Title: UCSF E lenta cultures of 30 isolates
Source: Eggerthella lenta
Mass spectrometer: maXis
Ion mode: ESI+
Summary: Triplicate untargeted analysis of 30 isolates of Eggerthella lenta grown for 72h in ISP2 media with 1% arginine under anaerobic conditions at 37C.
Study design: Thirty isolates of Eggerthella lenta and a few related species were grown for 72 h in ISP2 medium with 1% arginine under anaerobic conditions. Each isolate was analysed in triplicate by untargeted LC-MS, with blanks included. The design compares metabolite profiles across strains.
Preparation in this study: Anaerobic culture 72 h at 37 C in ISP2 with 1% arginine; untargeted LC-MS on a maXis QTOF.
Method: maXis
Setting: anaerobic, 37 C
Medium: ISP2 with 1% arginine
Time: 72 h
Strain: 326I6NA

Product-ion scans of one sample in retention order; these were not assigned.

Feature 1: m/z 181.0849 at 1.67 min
+++ above 50% of base peak: [181.0872 141.9580 123.0419 97.9673]
++ 15-50%: [163.1273 162.0895 158.1099 151.0951 139.9602 123.0782 121.0675 84.0805 83.0507]
+ below 15%: [131.9730]

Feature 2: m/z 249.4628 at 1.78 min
+++ above 50% of base peak: [237.1246 222.0866 176.0943 169.0740 147.1153 136.0797 130.0623 116.0723 115.0549 98.0643 97.0275 94.0512 86.0965 84.0806]

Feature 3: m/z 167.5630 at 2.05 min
+++ above 50% of base peak: [84.9594]
++ 15-50%: [165.0611 158.9949 156.0536 149.0473 143.9971 139.1223 138.0432 125.9872 109.0668]
+ below 15%: [159.0293 134.9933 128.0255 109.0300]

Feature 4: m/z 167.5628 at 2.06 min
+++ above 50% of base peak: [156.0559 84.9607]
++ 15-50%: [158.9974 151.0889 139.0893 125.9866 98.9759 81.0725 80.0543]
+ below 15%: [134.0632 126.9870 125.0412 121.0617 93.9652]

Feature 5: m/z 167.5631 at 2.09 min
+++ above 50% of base peak: [84.9593]
++ 15-50%: [165.0586 156.0549 149.0477 109.0663 98.9761]
+ below 15%: [153.0512 151.0201 150.0437 143.9858 141.0832 125.9877 120.0827 104.0618]

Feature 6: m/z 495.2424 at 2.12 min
+++ above 50% of base peak: [259.1161]
++ 15-50%: [256.1074]
+ below 15%: [260.1195 257.1081 129.1037]

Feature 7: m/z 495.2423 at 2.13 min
+++ above 50% of base peak: [259.1163]
++ 15-50%: [256.1072]
+ below 15%: [260.1203]

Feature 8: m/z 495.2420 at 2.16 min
+++ above 50% of base peak: [259.1167]
+ below 15%: [260.1191 256.1082 169.1355 129.1024 84.0798]

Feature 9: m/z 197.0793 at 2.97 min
+++ above 50% of base peak: [197.0791]
+ below 15%: [186.0565 184.0860 182.0976 173.0203 166.0748 153.1305 130.0191 123.0321 117.0598 116.9766 105.0687 97.0618 86.0995]

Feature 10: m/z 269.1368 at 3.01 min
+++ above 50% of base peak: [269.1380]
++ 15-50%: [120.0822]
+ below 15%: [251.1124 212.0021 202.0763 193.0772 191.0644 166.0779 136.0632 125.0949 121.0829 113.0935 112.0862 109.1029]

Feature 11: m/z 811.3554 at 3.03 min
+++ above 50% of base peak: [811.3568]
+ below 15%: [809.4230 621.2697 604.2980 568.2444 417.1823 401.1802 366.2276 276.1458 201.1222 183.1492 120.0824 88.0397 86.0965]

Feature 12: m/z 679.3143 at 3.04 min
+++ above 50% of base peak: [679.3175]
+ below 15%: [677.3570 677.3005 431.1939 302.1526 238.1126 230.0970 184.0727 141.0631 136.0764 133.9957 120.0862 110.0730 81.0303]

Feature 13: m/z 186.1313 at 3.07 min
+++ above 50% of base peak: [163.1159]
++ 15-50%: [145.1039 75.0259]
+ below 15%: [171.0213 156.0669 143.9580 142.0443 132.0609 125.0991 118.0664 109.0648 108.0125 98.9857 77.0374]

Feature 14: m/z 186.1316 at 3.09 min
+++ above 50% of base peak: [163.1159]
++ 15-50%: [181.1249 146.1050 145.1019 127.0941 121.0689 75.0253]
+ below 15%: [175.0815 163.0208 151.1160 147.0110 145.9255 131.9445 79.0518]

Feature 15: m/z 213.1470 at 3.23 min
+++ above 50% of base peak: [213.1462]
+ below 15%: [210.1257 200.0971 197.1550 195.1368 172.9605 168.0659 149.9426 131.9316 125.9837 125.0374 123.0792 113.0703 84.9602]

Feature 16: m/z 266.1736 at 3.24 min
+++ above 50% of base peak: [266.1759]
++ 15-50%: [223.0859 212.0415 209.0806 207.0985]
+ below 15%: [257.1235 249.1483 244.0623 241.1180 149.1129 129.0374 121.1012 103.0396 84.0819]

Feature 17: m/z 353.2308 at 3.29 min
+++ above 50% of base peak: [353.2299]
+ below 15%: [351.2859 351.2087 310.1135 302.0188 289.0952 278.1822 249.8929 240.0745 205.0806 194.1190 177.0919 145.0561 129.1009]

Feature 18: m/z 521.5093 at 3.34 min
+++ above 50% of base peak: [498.4912]
++ 15-50%: [519.2201 507.9903 507.4920 480.4737 442.4909 437.6647 395.4789 229.9227 175.0256 155.1161 123.0415 120.0827 95.0085]

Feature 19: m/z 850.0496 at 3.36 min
+++ above 50% of base peak: [808.0000]
++ 15-50%: [809.0084]
+ below 15%: [704.2670 675.9808 651.4939 543.9604 246.9271 228.9114 227.9248 205.1015 193.0297 167.9428 164.9573 156.0751]

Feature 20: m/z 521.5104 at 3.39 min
+++ above 50% of base peak: [498.4911]
++ 15-50%: [507.5045 498.9962 451.9925 451.4956 442.4919 213.0410]
+ below 15%: [519.2411 489.7872 446.4818 182.9708 139.0128 130.0669 84.0798]

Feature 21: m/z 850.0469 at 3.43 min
+++ above 50% of base peak: [807.9995]
++ 15-50%: [808.9966]
+ below 15%: [850.0414 675.9791 655.9751 248.9164 247.9327 246.9203 245.9388 243.9359 228.9098 227.9260 174.9459 173.0816]

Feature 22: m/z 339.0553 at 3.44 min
+++ above 50% of base peak: [339.0524]
++ 15-50%: [337.1184 183.0665]
+ below 15%: [337.1571 337.0771 311.8283 301.0709 274.1255 168.1387 158.0665 157.0440 123.0397 110.0715 84.9590]

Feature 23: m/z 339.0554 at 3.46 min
+++ above 50% of base peak: [339.0541]
++ 15-50%: [337.1239 337.0729 322.2349 307.9849 291.1266 261.0896 207.0878 191.0830 169.0738 137.0544 123.0820 123.0083 112.9906]

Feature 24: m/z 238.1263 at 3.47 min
+++ above 50% of base peak: [238.1284]
++ 15-50%: [203.0556 123.0438 97.0635]
+ below 15%: [195.0355 180.0877 179.0996 161.1047 153.0940 139.0385 137.0966 123.1149 120.9970 84.9607]

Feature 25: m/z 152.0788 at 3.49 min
+++ above 50% of base peak: [129.0633]
++ 15-50%: [152.0792 142.0167 141.0759 139.9834 138.0647 132.0269 125.0273 118.0529 117.0460 114.0393 105.0325 100.0118 97.9920]

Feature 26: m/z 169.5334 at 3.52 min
+++ above 50% of base peak: [167.0319 158.0247 149.0201]
++ 15-50%: [168.0298 159.0238 109.0668 81.0711]
+ below 15%: [151.0248 149.0468 141.0844 141.0148 136.0858 133.1061 88.9509]

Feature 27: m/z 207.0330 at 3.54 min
+++ above 50% of base peak: [207.0335 191.0021]
+ below 15%: [196.9759 192.9996 192.0026 189.0231 178.9657 175.9776 164.9856 162.9705 160.9546 151.0258 133.0137 118.9977]

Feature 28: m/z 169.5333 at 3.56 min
+++ above 50% of base peak: [158.0253]
++ 15-50%: [167.0303 149.0211 75.0250]
+ below 15%: [168.0316 166.0118 160.0037 150.0206 141.0887 140.0147 115.0028 114.9552 110.0762 88.9529]

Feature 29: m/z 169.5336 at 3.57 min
+++ above 50% of base peak: [167.0303 158.0248]
++ 15-50%: [140.0148]
+ below 15%: [168.0304 159.0246 149.0228 109.0646]

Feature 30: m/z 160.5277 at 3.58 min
+++ above 50% of base peak: [158.0252]
++ 15-50%: [75.0261]
+ below 15%: [159.0159 151.0251 149.0592 149.0186 148.9945 141.0054 140.0131 133.0126 132.9610 114.9995 114.9539 76.0262]

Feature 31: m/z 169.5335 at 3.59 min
+++ above 50% of base peak: [158.0263]
++ 15-50%: [167.0321 159.0254 149.0201 109.0644]
+ below 15%: [168.0304 166.0106 151.0817 150.0183 148.0017 138.0089 125.0954 111.0448 75.0290]

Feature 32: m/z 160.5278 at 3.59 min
+++ above 50% of base peak: [158.0250]
++ 15-50%: [159.0239 149.0196]
+ below 15%: [153.0210 151.0261 149.0463 148.9953 140.0132 138.9839 132.9630 130.9844 127.0308 114.9532 76.0253]

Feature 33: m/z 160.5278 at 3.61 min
+++ above 50% of base peak: [158.0252]
++ 15-50%: [75.0262]
+ below 15%: [159.0238 151.0223 149.0439 149.0193 140.0159 133.0152 132.9598 115.9627 114.9549 112.9722 93.0405]

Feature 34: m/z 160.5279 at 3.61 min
+++ above 50% of base peak: [158.0258]
++ 15-50%: [149.0181]
+ below 15%: [140.0186 75.0269]

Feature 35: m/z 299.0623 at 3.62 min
+++ above 50% of base peak: [285.0109 268.9797 266.9997]
++ 15-50%: [299.0610 297.1304 287.0105 286.0182 281.0528 262.0288 250.9689 209.0123 192.9810 178.9625 85.0636]

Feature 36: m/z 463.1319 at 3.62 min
+++ above 50% of base peak: [355.0685 301.0614 300.0636 299.0561 281.0539 225.0422 223.0624 207.0369 191.0006]
++ 15-50%: [303.0530 267.9933 265.0497 265.0209 209.0196]

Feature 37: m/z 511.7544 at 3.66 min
+++ above 50% of base peak: [500.7466 500.2462]
++ 15-50%: [481.0875 261.0298 201.0071 124.9911]
+ below 15%: [501.2556 491.9265 491.7540 491.2411 279.0376 170.9981 121.1034 119.0855]

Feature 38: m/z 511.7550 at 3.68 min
+++ above 50% of base peak: [500.2451]
++ 15-50%: [500.7472]
+ below 15%: [501.2562 491.7433 491.2419 481.0892 280.0621 279.0423 261.0273 201.0079 175.1506 149.1330 147.1165 109.1070]

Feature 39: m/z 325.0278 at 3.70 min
+++ above 50% of base peak: [315.0439]
++ 15-50%: [297.0367 278.1781 193.0948 148.9955 130.9812]
+ below 15%: [317.0298 316.0431 303.0475 264.9772 137.0575 114.9510 113.0631 101.0637]

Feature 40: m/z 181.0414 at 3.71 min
+++ above 50% of base peak: [167.0294 158.0264]
++ 15-50%: [149.0203 141.9587 75.0271]
+ below 15%: [168.0268 167.0052 159.0231 156.1410 150.9714 140.0170 130.9832 123.0832 114.9520]

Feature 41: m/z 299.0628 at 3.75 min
+++ above 50% of base peak: [285.0138 268.9804]
++ 15-50%: [299.0604 286.0158 281.0492 266.9985 251.9629 250.9708 240.9439 206.9942]
+ below 15%: [287.0063 269.9859 222.9400 178.9634]

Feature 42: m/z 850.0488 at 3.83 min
+++ above 50% of base peak: [808.0001]
++ 15-50%: [850.0506 809.0006 675.9831]
+ below 15%: [677.0183 563.9675 451.9505 441.9769 246.9190 228.9137 227.9268 221.9759 197.0774 170.0040]

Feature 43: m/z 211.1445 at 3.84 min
+++ above 50% of base peak: [192.0792 189.1077 187.0989 183.1468 158.0245 156.0788 155.0632 154.0710 153.0670 147.1188 137.0614 133.0290 115.1077 98.0614]

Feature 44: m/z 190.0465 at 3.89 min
+++ above 50% of base peak: [168.0197]
++ 15-50%: [176.0362 168.0513 159.0145 158.0246 142.0002 132.9204 118.9498 93.9899]
+ below 15%: [144.0604 121.9669 114.0636 101.0582 84.9597]

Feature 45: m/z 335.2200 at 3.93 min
+++ above 50% of base peak: [335.2197]
+ below 15%: [333.1983 312.9828 299.9695 281.1085 278.1539 272.9008 246.1221 231.1483 221.1340 177.0906 175.1194 125.0250 119.0732]

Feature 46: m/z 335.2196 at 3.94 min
+++ above 50% of base peak: [333.2151 333.1709 324.7052 296.9723 258.8803 247.1142 216.0555 209.1391 179.0681 175.0301 149.0977 139.0142 138.9491 137.0515]

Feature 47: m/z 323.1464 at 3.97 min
+++ above 50% of base peak: [323.1483]
++ 15-50%: [148.9938]
+ below 15%: [315.0497 300.9418 265.1443 263.1258 233.1094 215.0998 206.1293 195.0436 175.0230 147.1223 123.0416 122.0735]

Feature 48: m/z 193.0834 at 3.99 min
+++ above 50% of base peak: [135.0454]
++ 15-50%: [189.0431 162.0615 159.1153 151.0630 137.0636 135.0693 134.0631 95.0870 84.9541 81.0680]
+ below 15%: [163.1264]

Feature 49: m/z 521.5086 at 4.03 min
+++ above 50% of base peak: [498.4917 451.4883 442.4841]
++ 15-50%: [507.9988 498.9922 442.9924 385.1093 229.9215 209.0828 189.0446 181.0884 165.0674 139.0049 95.0139]

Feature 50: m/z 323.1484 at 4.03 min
+++ above 50% of base peak: [323.1469]
++ 15-50%: [321.1875 321.1341 315.0498 297.0294 279.0257 273.0491 251.1263 148.9950 147.0442]
+ below 15%: [295.1408 209.0840 202.1119 187.9987]

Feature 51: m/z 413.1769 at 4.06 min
+++ above 50% of base peak: [413.1790]
+ below 15%: [411.3014 411.0987 376.0320 342.1849 330.9077 279.1277 219.0947 209.0754 191.9271 187.0292 183.0717 154.9319 121.0678]

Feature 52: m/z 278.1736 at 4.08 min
+++ above 50% of base peak: [278.1720]
+ below 15%: [263.1082 260.1043 240.1376 239.1740 237.2719 233.0983 233.0709 221.0774 220.0350 180.0173 139.0062 109.0661 85.0652]

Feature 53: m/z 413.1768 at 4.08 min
+++ above 50% of base peak: [413.1770]
++ 15-50%: [411.0892 371.0367 355.0859 291.1080 267.1086 265.1034 231.0185 223.0954 209.0452 189.0681 143.0911 136.0871 123.0421]

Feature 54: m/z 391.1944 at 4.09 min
+++ above 50% of base peak: [391.1966]
++ 15-50%: [374.1941 223.0628]
+ below 15%: [375.1961 359.1678 335.1242 299.0613 251.0106 232.9967 225.0388 211.0824 209.0070 179.0538 155.0201]

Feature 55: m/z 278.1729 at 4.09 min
+++ above 50% of base peak: [278.1767]
++ 15-50%: [251.0936 233.1070 223.0841 133.9951]
+ below 15%: [263.1154 214.8645 206.9840 190.1027 171.0318 162.1030 153.0193 139.0090 123.0386]

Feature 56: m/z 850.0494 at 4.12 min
+++ above 50% of base peak: [807.9981]
++ 15-50%: [850.0495 808.9962 675.9794]
+ below 15%: [543.9571 452.9451 451.9530 319.9316 299.9278 268.0714 248.9147 247.9451 245.9375 227.9253]

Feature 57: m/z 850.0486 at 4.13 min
+++ above 50% of base peak: [808.0041]
++ 15-50%: [808.9958 227.9268]
+ below 15%: [850.0532 695.9921 656.9635 543.9738 505.9514 431.9521 319.9337 245.9370 243.9430 165.0892 126.9528]

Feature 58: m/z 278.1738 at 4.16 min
+++ above 50% of base peak: [278.1731]
++ 15-50%: [255.9443 99.0823]
+ below 15%: [267.0005 259.0404 196.0382 193.1009 190.9990 171.0315 166.1119 139.0029 119.0045 113.0978 84.9555]

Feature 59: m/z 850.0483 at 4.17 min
+++ above 50% of base peak: [437.1948]
++ 15-50%: [808.0005 438.1984]
+ below 15%: [809.0024 439.2030 245.9363 119.0869]

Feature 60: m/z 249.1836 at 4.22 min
+++ above 50% of base peak: [249.1833]
+ below 15%: [207.1361 205.0376 179.0008 176.0876 152.0582 145.0556 138.0831 138.0439 137.0597 110.9762 97.1008 97.0275 84.9382]

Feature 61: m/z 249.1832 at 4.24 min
+++ above 50% of base peak: [249.1829]
++ 15-50%: [178.1301]
+ below 15%: [237.0671 228.1089 215.0996 204.0600 199.0340 192.9527 184.8986 174.1064 171.1047 153.1063 99.9770 81.0720]

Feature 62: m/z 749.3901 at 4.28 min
+++ above 50% of base peak: [375.1997]
++ 15-50%: [376.2024 358.1975]
+ below 15%: [377.2025 359.1979 343.1733]

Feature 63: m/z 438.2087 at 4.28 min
+++ above 50% of base peak: [397.1824]
++ 15-50%: [398.1862]
+ below 15%: [415.1918 412.6844 399.1872]

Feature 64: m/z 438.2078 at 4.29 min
+++ above 50% of base peak: [397.1831]
++ 15-50%: [415.1889 398.1862]
+ below 15%: [399.1778 383.3224 137.0602]

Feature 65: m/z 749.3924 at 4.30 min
+++ above 50% of base peak: [375.1982]
++ 15-50%: [376.1971 358.1938 295.0844 139.0085 95.0880]
+ below 15%: [379.2124 364.3090 359.1859 304.9969 259.1351 220.0791 181.0840 83.0533]

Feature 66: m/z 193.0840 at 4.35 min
+++ above 50% of base peak: [193.0850 181.0599 174.0190 170.0986 153.0416 151.0865 150.9336 135.0517 119.0840 117.0394 100.9532 98.9888 95.0499]
++ 15-50%: [139.1117]

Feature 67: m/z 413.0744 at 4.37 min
+++ above 50% of base peak: [413.0748]
++ 15-50%: [411.0990]
+ below 15%: [352.0243 295.0186 225.0820 225.0053 207.0643 195.8804 179.1108 168.8839 123.0392 97.0670 97.0387 81.0689]

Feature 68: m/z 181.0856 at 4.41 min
+++ above 50% of base peak: [181.0884]
++ 15-50%: [171.0315 165.0941 159.9685 159.0201 158.0252 154.0611 153.1358 140.9523 123.0809 114.9535 106.0724 95.9776 86.0194]

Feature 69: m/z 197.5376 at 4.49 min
+++ above 50% of base peak: [195.0345 186.0303 75.0263]
++ 15-50%: [196.0276 187.0282 177.0276 132.9638]
+ below 15%: [188.9720 151.0228 148.9956 133.0118 130.9846 114.9530 93.0366]

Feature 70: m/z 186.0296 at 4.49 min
+++ above 50% of base peak: [186.0295]
++ 15-50%: [177.0231 75.0255]
+ below 15%: [169.1220 169.0386 167.1451 167.0022 151.0232 148.1085 134.0083 132.9606 130.9813 114.9524 75.0439]

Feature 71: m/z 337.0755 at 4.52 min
+++ above 50% of base peak: [337.0761]
++ 15-50%: [299.0630]
+ below 15%: [301.0583 300.0630 297.0845 283.0338 281.0516 267.0001 265.0212 248.9883 225.0447 223.0631 207.0333 191.0014]

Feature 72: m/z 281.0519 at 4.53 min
+++ above 50% of base peak: [281.0526 267.0005]
++ 15-50%: [268.0011 265.0212 248.9902 225.0439 191.0012]
+ below 15%: [266.0196 250.9857 249.9883 223.0262 209.0126 207.0328 205.0193]

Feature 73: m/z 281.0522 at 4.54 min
+++ above 50% of base peak: [281.0515 267.0007 265.0206 248.9890]
++ 15-50%: [268.0014 249.9918 225.0425 223.0278 209.0135 205.0165 191.0019 178.9997]
+ below 15%: [268.9985 176.9851]

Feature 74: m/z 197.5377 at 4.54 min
+++ above 50% of base peak: [195.0358 186.0299]
++ 15-50%: [196.0329 188.9730 187.0294 114.9550 75.0264]
+ below 15%: [190.9519 179.0009 177.0241 151.0280 148.9956 133.0110 132.9638]

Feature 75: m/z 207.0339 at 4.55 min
+++ above 50% of base peak: [207.0343 191.0016]
++ 15-50%: [192.0041]
+ below 15%: [196.9760 194.9993 194.0148 192.9998 189.0218 186.0284 177.0232 176.9841 162.9698 151.0253 133.0135]

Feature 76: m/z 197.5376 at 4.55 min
+++ above 50% of base peak: [195.0351 186.0291]
++ 15-50%: [196.0297 187.0307]
+ below 15%: [188.9731 148.9930 132.9628 130.9841 114.9521 75.0253]

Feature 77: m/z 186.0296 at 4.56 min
+++ above 50% of base peak: [186.0297]
+ below 15%: [177.0260 167.0063 160.0006 148.9944 145.0000 132.9668 130.9864 123.0816 114.9532 109.0671 97.9923 85.1034 75.0263]

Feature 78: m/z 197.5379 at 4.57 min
+++ above 50% of base peak: [195.0347 186.0298]
++ 15-50%: [196.0332]
+ below 15%: [188.9728 187.0286 177.0240 130.9843 114.9515 75.0254]

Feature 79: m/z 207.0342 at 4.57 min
+++ above 50% of base peak: [207.0325 191.0016]
+ below 15%: [195.0373 194.0137 193.0021 192.9763 191.0782 178.0211 168.9251 138.9880 118.9991 96.0152 93.0387 84.9600]

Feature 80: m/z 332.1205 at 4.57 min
+++ above 50% of base peak: [225.0456 223.0639 207.0317]
++ 15-50%: [299.0626 281.0542 226.0450 191.0034 186.0286]
+ below 15%: [248.9394 224.0616 209.0350 209.0111 208.0331 195.0292]

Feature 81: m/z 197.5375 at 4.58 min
+++ above 50% of base peak: [195.0347 186.0291]
++ 15-50%: [196.0330 187.0293]
+ below 15%: [177.0270 75.0253]

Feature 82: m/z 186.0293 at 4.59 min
+++ above 50% of base peak: [186.0302]
++ 15-50%: [177.0240 173.0794 167.1108 167.0336 131.0504 123.0776]
+ below 15%: [171.0779 171.0329 167.1433 160.9249 149.0533 133.0122 126.1281]

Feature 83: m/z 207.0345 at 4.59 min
+++ above 50% of base peak: [207.0326 191.0029]
++ 15-50%: [192.0067 164.9894 84.9585 75.0255]
+ below 15%: [197.0121 196.9740 195.0311 193.0044 190.0211 186.0297 151.0227 125.9852]

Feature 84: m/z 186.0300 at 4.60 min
+++ above 50% of base peak: [186.0295]
+ below 15%: [177.0258 171.1032 162.0163 159.9974 150.9728 144.0397 143.9978 114.9519 103.9413 93.0680 91.0560 86.0966 79.0550]

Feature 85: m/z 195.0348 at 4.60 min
+++ above 50% of base peak: [186.0297]
++ 15-50%: [188.9772 179.0059 177.0264 135.0463 130.9851 114.9513 75.0248]
+ below 15%: [187.9921 169.1295 169.0298 137.0561 123.0797 93.0705]

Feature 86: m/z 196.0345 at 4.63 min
+++ above 50% of base peak: [186.0293]
++ 15-50%: [75.0268]
+ below 15%: [196.0307 188.9720 187.0271 177.0328 149.0438 132.9660 132.0341 130.9897 124.1112 114.9559]

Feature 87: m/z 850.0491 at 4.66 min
+++ above 50% of base peak: [807.9992]
++ 15-50%: [809.0063 299.9340]
+ below 15%: [810.0103 750.9393 695.9878 675.9748 319.9409 248.9200 245.9387 236.9591 228.9116 215.9701 123.0395]

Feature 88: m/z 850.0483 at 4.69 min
+++ above 50% of base peak: [808.0038]
++ 15-50%: [850.0507]
+ below 15%: [809.0156 807.8542 675.9813 655.9871 563.9612 538.0470 267.1027 248.9180 245.9401 241.1510 227.9275 172.9809]

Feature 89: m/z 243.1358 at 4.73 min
+++ above 50% of base peak: [243.1361]
+ below 15%: [227.0508 220.9991 209.0488 206.9758 199.9971 186.0336 184.0714 140.0120 139.0078 136.0316 133.0150 117.0408 97.1016]

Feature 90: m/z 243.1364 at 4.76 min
+++ above 50% of base peak: [243.1379]
+ below 15%: [205.0051 193.0499 179.0066 177.1618 165.0884 154.9887 145.0518 129.0561 125.0515 121.1020 115.0753 109.1054 98.9758]

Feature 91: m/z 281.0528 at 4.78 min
+++ above 50% of base peak: [281.0550 267.9970 266.9974 266.0226 248.9946 225.0417 209.0121 191.0042]
++ 15-50%: [279.1215 267.7725 265.0186 165.0870 140.0162 110.0727]
